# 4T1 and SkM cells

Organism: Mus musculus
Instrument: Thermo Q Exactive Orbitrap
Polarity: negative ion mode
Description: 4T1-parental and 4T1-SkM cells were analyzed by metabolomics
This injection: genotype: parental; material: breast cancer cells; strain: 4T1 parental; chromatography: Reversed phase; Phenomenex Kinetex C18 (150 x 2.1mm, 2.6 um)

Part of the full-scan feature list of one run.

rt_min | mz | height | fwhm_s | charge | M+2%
3.03 | 248.080 | 7.3e4 | 2 | 2 | -
3.03 | 241.072 | 1.6e4 | 2 | - | -
3.03 | 332.175 | 5.1e3 | 6 | - | -
3.03 | 299.044 | 3.9e3 | 10 | - | -
3.03 | 467.233 | 3.0e3 | 9 | - | -
3.03 | 209.102 | 2.9e3 | 2 | - | -
3.03 | 768.533 | 2.8e3 | 5 | - | -
3.03 | 756.529 | 2.5e3 | 4 | - | -
3.03 | 161.099 | 2.3e3 | 4 | - | -
3.04 | 125.899 | 9.5e3 | 5 | - | -
3.04 | 152.883 | 3.8e3 | 25 | - | -
3.04 | 208.105 | 2.7e3 | 4 | - | -
3.05 | 95.975 | 6.1e3 | 10 | - | -
3.05 | 90.026 | 3.2e3 | 7 | - | -
3.05 | 116.892 | 2.4e3 | 5 | - | -
3.05 | 84.019 | 2.2e3 | 3 | - | -
3.05 | 269.249 | 6.6e4 | 4 | 1 | -
3.05 | 885.551 | 2.2e4 | 13 | 1 | -
3.05 | 421.148 | 3.1e3 | 17 | - | -
3.05 | 156.066 | 2.8e3 | 4 | - | -
3.06 | 147.030 | 2.6e4 | 4 | - | -
3.06 | 155.035 | 2.0e4 | 4 | - | -
3.06 | 159.030 | 1.7e4 | 3 | - | -
3.06 | 182.046 | 1.5e4 | 4 | - | -
3.06 | 145.014 | 1.4e4 | 4 | - | -
3.06 | 156.031 | 1.3e4 | 4 | - | -
3.06 | 133.014 | 1.2e4 | 6 | - | -
3.06 | 144.019 | 1.2e4 | 4 | - | -
3.06 | 119.024 | 1.1e4 | 3 | - | -
3.06 | 128.012 | 8.3e3 | 8 | - | -
3.06 | 158.035 | 7.6e3 | 7 | - | -
3.06 | 140.024 | 7.3e3 | 5 | - | -
3.06 | 167.035 | 7.3e3 | 5 | - | -
3.06 | 200.057 | 5.2e3 | 6 | - | -
3.06 | 600.547 | 4.8e3 | 2 | - | -
3.06 | 301.095 | 4.3e3 | 6 | - | -
3.06 | 165.040 | 3.6e3 | 18 | - | -
3.06 | 135.019 | 3.4e3 | 5 | - | -
3.06 | 796.545 | 3.4e3 | 5 | - | -
3.06 | 141.066 | 2.9e3 | 6 | - | -
3.06 | 187.062 | 2.9e3 | 5 | - | -
3.06 | 389.098 | 2.9e3 | 6 | - | -
3.06 | 178.880 | 2.6e3 | 4 | - | -
3.06 | 242.220 | 2.6e3 | 7 | - | -
3.06 | 417.304 | 2.4e3 | 3 | - | -
3.07 | 125.899 | 8.7e3 | 2 | - | -
3.07 | 765.557 | 3.3e3 | 10 | - | -
3.07 | 327.180 | 3.3e3 | 18 | - | -
3.07 | 572.407 | 2.6e3 | 10 | - | -
3.08 | 114.935 | 1.0e4 | 30 | - | -
3.08 | 93.000 | 3.8e3 | 31 | - | -
3.08 | 761.561 | 2.9e3 | 4 | - | -
3.09 | 90.008 | 4.2e4 | 3 | - | -
3.09 | 82.028 | 1.5e4 | 3 | - | -
3.09 | 68.013 | 1.2e4 | 3 | - | -
3.09 | 165.077 | 3.8e3 | 15 | - | -
3.09 | 227.793 | 3.3e3 | 5 | - | -
3.09 | 134.054 | 3.2e3 | 4 | - | -
3.09 | 100.003 | 3.2e3 | 18 | - | -
3.09 | 344.979 | 3.1e3 | 3 | - | -
3.10 | 141.019 | 2.3e4 | 8 | - | -
3.10 | 143.035 | 1.4e4 | 3 | - | -
3.10 | 168.031 | 1.3e4 | 6 | - | -
3.10 | 125.899 | 1.0e4 | 3 | - | -
3.10 | 142.015 | 8.8e3 | 9 | - | -
3.10 | 537.383 | 7.1e3 | 11 | - | -
3.10 | 132.030 | 6.3e3 | 6 | - | -
3.10 | 144.043 | 6.2e3 | 8 | - | -
3.10 | 129.032 | 5.6e3 | 5 | - | -
3.10 | 239.060 | 4.4e3 | 15 | - | -
3.10 | 183.067 | 3.8e3 | 9 | - | -
3.10 | 239.105 | 2.6e3 | 5 | - | -
3.10 | 179.056 | 2.5e3 | 5 | - | -
3.10 | 228.205 | 2.5e3 | 5 | - | -
3.11 | 393.278 | 7.8e4 | 2 | 1 | 31
3.11 | 403.306 | 6.4e4 | 2 | 1 | -
3.11 | 485.271 | 7.4e3 | 9 | - | -
3.11 | 535.351 | 3.7e3 | 18 | - | -
3.11 | 663.488 | 3.5e3 | 11 | - | -
3.11 | 199.133 | 3.4e3 | 5 | - | -
3.11 | 189.077 | 2.9e3 | 7 | - | -
3.11 | 309.174 | 2.9e3 | 12 | - | -
3.12 | 162.019 | 2.8e3 | 6 | - | -
3.12 | 200.002 | 2.6e3 | 5 | - | -
3.13 | 599.544 | 2.9e4 | 2 | 1 | -
3.13 | 459.327 | 1.6e4 | 2 | 1 | -
3.13 | 315.254 | 5.6e3 | 2 | - | -
3.13 | 337.236 | 5.0e3 | 2 | - | -
3.13 | 115.002 | 4.6e3 | 12 | - | -
3.13 | 847.627 | 4.2e3 | 24 | - | -
3.13 | 150.886 | 3.8e3 | 13 | - | -
3.13 | 184.915 | 3.5e3 | 19 | - | -
3.13 | 655.457 | 3.5e3 | 8 | - | -
3.15 | 150.001 | 4.5e3 | 23 | - | -
3.15 | 208.934 | 3.8e3 | 24 | - | -
3.15 | 131.043 | 3.6e3 | 8 | - | -
3.16 | 147.030 | 2.3e4 | 3 | - | -
3.16 | 186.041 | 7.6e3 | 10 | - | -
3.16 | 295.264 | 6.3e3 | 3 | - | -
3.16 | 142.040 | 5.6e3 | 10 | - | -
